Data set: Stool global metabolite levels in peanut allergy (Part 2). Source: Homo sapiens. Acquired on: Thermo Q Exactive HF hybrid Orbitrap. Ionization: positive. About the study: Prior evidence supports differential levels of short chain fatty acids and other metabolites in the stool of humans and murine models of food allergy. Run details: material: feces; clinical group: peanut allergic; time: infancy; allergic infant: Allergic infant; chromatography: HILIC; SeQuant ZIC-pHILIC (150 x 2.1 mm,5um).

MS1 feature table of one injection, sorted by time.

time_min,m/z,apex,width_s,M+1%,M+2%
9.30,116.092,4.7e5,8,-,-
9.30,194.103,4.2e5,22,-,-
9.30,234.132,3.7e5,8,-,-
9.30,263.068,3.1e5,13,-,-
9.30,202.108,2.3e5,17,-,-
9.30,202.107,2.1e5,16,-,-
9.30,199.096,1.6e5,15,-,-
9.33,276.152,3.2e5,14,-,-
9.33,215.140,2.2e5,13,-,-
9.33,218.114,2.2e5,20,-,-
9.33,139.018,2.1e5,38,-,-
9.33,115.797,2.0e5,10,-,-
9.33,280.141,1.7e5,10,-,-
9.33,97.066,1.7e5,12,-,-
9.33,198.075,1.5e5,20,-,-
9.36,231.135,9.6e5,12,-,-
9.36,403.151,4.7e5,20,27,-
9.36,180.087,4.7e5,18,-,-
9.36,116.083,4.6e5,18,-,-
9.36,224.093,3.9e5,15,-,-
9.36,122.109,3.2e5,13,-,-
9.36,116.368,3.2e5,16,-,-
9.36,228.034,2.5e5,13,-,-
9.36,228.032,2.4e5,12,-,-
9.36,116.055,2.3e5,12,-,-
9.36,188.092,2.2e5,15,-,-
9.36,116.088,2.2e5,17,-,-
9.36,203.191,2.2e5,7,-,-
9.36,116.085,2.0e5,18,-,-
9.36,116.346,1.7e5,15,-,-
9.36,116.053,1.5e5,12,-,-
9.39,121.081,1.0e6,13,-,-
9.39,157.098,4.1e5,22,-,-
9.39,403.155,3.5e5,24,37,-
9.39,224.091,3.3e5,18,-,-
9.39,190.126,3.3e5,9,-,-
9.39,528.215,2.8e5,22,-,-
9.39,198.077,2.4e5,18,-,-
9.39,158.082,2.4e5,13,-,-
9.39,218.112,2.3e5,18,-,-
9.39,215.138,2.2e5,20,-,-
9.39,248.112,1.9e5,17,-,-
9.39,335.144,1.8e5,9,-,-
9.39,298.116,1.7e5,20,-,-
9.39,201.088,1.7e5,17,-,-
9.39,528.220,1.6e5,13,-,-
9.39,237.147,1.6e5,13,-,-
9.39,183.113,1.4e5,9,-,-
9.42,117.068,1.1e6,17,-,-
9.42,349.109,1.0e6,72,-,-
9.42,231.133,9.1e5,13,-,-
9.42,447.214,8.5e5,54,-,-
9.42,75.076,5.1e5,13,-,-
9.42,203.087,2.2e5,16,-,-
9.42,442.195,2.1e5,17,-,-
9.42,184.098,2.1e5,15,-,-
9.42,200.103,2.0e5,10,-,-
9.42,121.088,2.0e5,18,-,-
9.42,327.157,1.8e5,17,-,-
9.42,237.149,1.7e5,6,-,-
9.42,340.127,1.6e5,17,-,-
9.42,259.093,1.6e5,15,-,-
9.42,124.089,1.5e5,17,-,-
9.42,123.041,1.5e5,12,-,-
9.45,180.087,4.7e5,20,-,-
9.45,337.159,4.4e5,20,-,-
9.45,122.060,3.8e5,17,-,-
9.45,258.096,3.7e5,27,-,-
9.45,116.116,3.5e5,18,-,-
9.45,173.056,2.5e5,10,-,-
9.45,321.203,2.0e5,29,-,-
9.45,115.797,2.0e5,10,-,-
9.45,505.219,1.7e5,18,-,-
9.47,116.095,8.8e5,8,11,-
9.47,114.092,6.5e5,33,-,-
9.47,242.157,6.3e5,17,16,-
9.47,148.097,4.0e5,13,-,-
9.47,442.190,3.8e5,14,-,-
9.47,116.369,2.7e5,15,-,-
9.47,116.026,2.7e5,8,-,-
9.47,174.076,2.6e5,8,-,-
9.47,316.125,2.5e5,23,-,-
9.47,340.123,2.5e5,13,-,-
9.47,290.161,1.8e5,8,-,-
9.47,172.133,1.7e5,20,-,-
9.47,327.160,1.5e5,15,-,-
9.47,466.201,1.4e5,13,-,-
9.50,157.061,1.0e6,15,-,-
9.50,196.061,4.6e5,13,-,-
9.50,337.162,3.3e5,22,-,-
9.50,115.774,3.0e5,18,-,-
9.50,84.081,2.2e5,13,-,-
9.50,289.091,1.7e5,12,-,-
9.50,126.092,1.6e5,13,-,-
9.50,350.116,1.5e5,18,-,-
9.50,290.158,1.5e5,10,-,-
9.50,413.155,1.4e5,8,-,-
9.53,270.098,1.0e6,21,13,-
9.53,301.110,1.0e6,12,15,-
9.53,349.159,5.3e5,16,-,-
9.53,462.211,4.6e5,22,30,-
9.53,258.098,3.8e5,22,-,-
9.53,206.103,3.4e5,25,-,-
9.53,316.122,3.0e5,17,-,-
9.53,286.127,3.0e5,23,-,-
9.53,309.116,2.9e5,37,-,-
9.53,288.106,2.4e5,39,-,-
9.53,330.131,2.2e5,13,-,-
9.53,144.066,2.1e5,8,-,-
9.53,211.106,2.0e5,7,-,-
9.53,327.118,2.0e5,10,-,-
9.53,306.138,2.0e5,8,-,-
9.53,81.054,1.4e5,8,-,-
9.56,375.138,6.9e5,27,19,-
9.56,375.141,6.4e5,29,20,-
9.56,462.206,5.6e5,21,24,-
9.56,407.168,5.4e5,13,20,-
9.56,210.077,5.3e5,10,-,-
9.56,407.164,4.5e5,13,25,-
9.56,169.098,3.3e5,69,-,-
9.56,173.056,3.2e5,10,-,-
9.56,321.200,2.5e5,26,-,-
9.56,182.045,2.4e5,12,-,-
9.56,296.112,2.2e5,13,-,-
9.56,330.128,2.0e5,18,-,-
9.56,296.114,2.0e5,10,-,-
9.56,339.111,1.9e5,15,-,-
9.56,178.107,1.9e5,10,-,-
9.56,172.134,1.5e5,12,-,-
9.59,543.244,1.1e6,13,24,-
9.59,305.135,1.1e6,18,12,-
9.59,190.127,7.2e5,18,-,-
9.59,100.076,6.7e5,16,-,-
9.59,349.162,4.2e5,20,24,-
9.59,132.102,3.7e5,16,-,-
9.59,165.055,3.5e5,15,-,-
9.59,544.242,2.8e5,15,-,-
9.59,136.076,2.7e5,18,-,-
9.59,306.120,2.2e5,34,-,-
9.59,327.115,1.7e5,18,-,-
9.59,379.169,1.7e5,21,-,-
9.59,463.209,1.6e5,12,-,-
9.59,177.088,1.6e5,13,-,-
9.59,288.281,1.6e5,13,-,-
9.59,350.112,1.5e5,33,-,-
9.59,310.113,1.5e5,25,-,-
9.59,191.106,1.5e5,8,-,-
9.61,278.124,9.2e5,32,-,-
9.61,543.240,8.4e5,15,32,-
9.61,304.113,2.7e5,15,-,-
9.61,231.169,2.2e5,15,-,-
9.61,272.058,2.0e5,16,-,-
9.61,214.070,1.8e5,10,-,-
9.61,276.097,1.8e5,12,-,-
9.61,272.060,1.6e5,11,-,-
9.61,174.085,1.4e5,15,-,-
9.64,138.055,4.0e5,8,-,-
9.64,230.102,3.0e5,14,-,-
9.64,270.180,1.6e5,25,-,-
9.67,217.155,1.1e6,15,10,-
9.67,173.093,8.7e5,17,-,-
9.67,328.105,3.4e5,19,-,-
9.67,328.108,3.2e5,16,-,-
9.67,236.114,3.2e5,18,-,-
9.67,304.115,2.7e5,13,-,-
9.67,147.077,2.4e5,24,-,-
9.67,326.146,2.1e5,21,-,-
9.67,280.138,2.1e5,18,-,-
9.67,231.171,2.0e5,13,-,-
9.67,280.141,1.8e5,21,-,-
9.69,235.181,1.1e6,52,-,-
9.69,164.092,1.0e6,16,-,-
9.69,257.084,9.9e5,17,12,-
9.69,252.091,4.8e5,11,-,-
9.69,238.072,3.8e5,16,-,-
9.69,238.070,3.7e5,14,-,-
9.69,309.119,3.0e5,40,-,-
9.69,238.093,3.0e5,11,-,-
9.69,288.109,2.9e5,29,-,-
9.69,286.130,2.7e5,21,-,-
9.69,220.119,2.4e5,19,-,-
9.69,214.071,2.3e5,14,-,-
9.69,236.112,2.1e5,19,-,-
9.69,230.103,2.1e5,17,-,-
9.69,371.158,2.0e5,10,-,-
9.69,396.127,2.0e5,16,21,-
9.69,226.072,1.9e5,9,-,-
9.69,371.155,1.9e5,14,-,-
9.69,245.162,1.9e5,13,-,-
9.69,273.115,1.8e5,18,-,-
9.69,367.174,1.6e5,11,-,-
9.69,270.183,1.5e5,18,-,-
9.69,233.118,1.5e5,10,-,-
9.69,247.130,1.5e5,30,-,-
9.72,264.143,3.8e5,14,-,-
9.72,264.145,3.6e5,13,-,-
9.72,244.094,3.3e5,11,-,-
9.72,241.083,3.1e5,14,-,-
9.72,217.081,2.6e5,11,-,-
9.72,221.114,2.6e5,11,-,-
